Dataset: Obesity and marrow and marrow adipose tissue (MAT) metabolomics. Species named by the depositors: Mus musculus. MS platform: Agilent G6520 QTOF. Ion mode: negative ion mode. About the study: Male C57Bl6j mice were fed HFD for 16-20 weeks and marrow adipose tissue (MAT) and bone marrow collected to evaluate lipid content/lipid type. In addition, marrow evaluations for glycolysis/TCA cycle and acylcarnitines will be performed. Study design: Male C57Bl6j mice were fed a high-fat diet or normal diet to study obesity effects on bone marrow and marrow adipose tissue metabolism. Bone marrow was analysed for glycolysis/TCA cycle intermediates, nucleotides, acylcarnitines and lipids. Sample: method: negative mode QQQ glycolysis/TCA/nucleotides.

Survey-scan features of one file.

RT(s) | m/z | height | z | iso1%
723 | 331.097 | 6.0e2 | - | -
723 | 172.842 | 5.9e2 | - | -
723 | 390.128 | 3.9e2 | - | -
724 | 463.267 | 7.1e2 | - | -
724 | 367.883 | 3.4e2 | - | -
725 | 314.906 | 4.4e2 | - | -
725 | 445.226 | 3.3e2 | - | -
725 | 433.294 | 2.9e2 | - | -
726 | 488.281 | 8.0e2 | - | -
726 | 250.981 | 6.7e2 | - | -
726 | 471.941 | 4.4e2 | - | -
726 | 365.889 | 4.4e2 | - | -
726 | 108.902 | 3.2e2 | - | -
727 | 370.870 | 8.7e2 | - | -
727 | 513.301 | 5.2e2 | - | -
727 | 415.179 | 4.4e2 | - | -
727 | 516.276 | 3.3e2 | - | -
728 | 253.218 | 6.1e2 | - | -
729 | 663.351 | 4.5e2 | - | -
729 | 241.218 | 3.7e2 | - | -
729 | 661.378 | 3.7e2 | - | -
730 | 502.263 | 5.1e2 | - | -
730 | 347.093 | 4.5e2 | - | -
730 | 235.922 | 3.6e2 | - | -
730 | 275.106 | 3.4e2 | - | -
730 | 697.352 | 3.1e2 | - | -
731 | 471.257 | 3.9e2 | - | -
732 | 174.955 | 6.5e2 | - | -
732 | 173.959 | 6.1e2 | - | -
732 | 290.906 | 5.9e2 | - | -
732 | 141.018 | 5.1e2 | - | -
732 | 389.125 | 3.7e2 | - | -
733 | 316.065 | 8.2e2 | - | -
733 | 337.899 | 3.4e2 | - | -
734 | 486.252 | 8.5e2 | - | -
734 | 471.943 | 5.6e2 | - | -
735 | 257.935 | 5.3e2 | - | -
735 | 445.232 | 4.4e2 | - | -
736 | 444.241 | 5.4e2 | - | -
736 | 272.885 | 5.3e2 | - | -
736 | 367.069 | 4.2e2 | - | -
736 | 543.288 | 3.5e2 | - | -
737 | 211.931 | 4.2e2 | - | -
737 | 158.846 | 3.1e2 | - | -
738 | 396.866 | 6.0e2 | - | -
738 | 661.369 | 3.3e2 | - | -
739 | 348.876 | 7.8e2 | - | -
739 | 585.344 | 6.7e2 | - | -
739 | 513.301 | 6.6e2 | - | -
739 | 433.298 | 5.1e2 | - | -
739 | 635.355 | 4.9e2 | - | -
739 | 201.801 | 3.4e2 | - | -
740 | 250.979 | 6.9e2 | - | -
740 | 173.956 | 4.5e2 | - | -
741 | 136.892 | 7.9e2 | - | -
741 | 515.285 | 7.3e2 | - | -
741 | 347.089 | 7.0e2 | - | -
741 | 311.909 | 5.8e2 | - | -
741 | 490.281 | 5.0e2 | - | -
742 | 502.258 | 6.4e2 | - | -
742 | 248.046 | 6.0e2 | - | -
742 | 241.217 | 4.5e2 | - | -
742 | 288.071 | 4.1e2 | - | -
744 | 276.050 | 6.4e2 | - | -
744 | 517.282 | 5.8e2 | - | -
745 | 513.293 | 6.5e2 | - | -
745 | 198.958 | 4.5e2 | - | -
745 | 172.845 | 4.1e2 | - | -
745 | 277.147 | 3.1e2 | - | -
746 | 367.066 | 5.3e2 | - | -
746 | 331.100 | 5.2e2 | - | -
746 | 358.157 | 4.0e2 | - | -
748 | 671.336 | 3.6e2 | - | -
749 | 270.899 | 6.9e2 | - | -
749 | 621.321 | 5.5e2 | - | -
749 | 403.003 | 4.3e2 | - | -
750 | 317.096 | 4.6e2 | - | -
751 | 130.087 | 4.7e2 | - | -
753 | 527.282 | 6.7e2 | - | -
754 | 326.027 | 7.2e2 | - | -
754 | 531.286 | 5.3e2 | - | -
754 | 288.067 | 4.5e2 | - | -
754 | 697.348 | 4.1e2 | - | -
754 | 637.337 | 3.6e2 | - | -
755 | 272.884 | 7.6e2 | - | -
755 | 92.928 | 6.8e2 | - | -
755 | 504.277 | 4.4e2 | - | -
755 | 474.238 | 4.0e2 | - | -
756 | 209.935 | 8.2e2 | - | -
756 | 341.033 | 7.2e2 | - | -
756 | 304.062 | 5.6e2 | - | -
756 | 293.893 | 5.0e2 | - | -
756 | 250.042 | 3.7e2 | - | -
756 | 729.358 | 3.3e2 | - | -
757 | 270.900 | 7.4e2 | - | -
757 | 365.891 | 5.8e2 | - | -
757 | 253.219 | 5.7e2 | - | -
757 | 282.253 | 5.2e2 | - | -
757 | 664.336 | 3.2e2 | - | -
758 | 415.182 | 4.1e2 | - | -
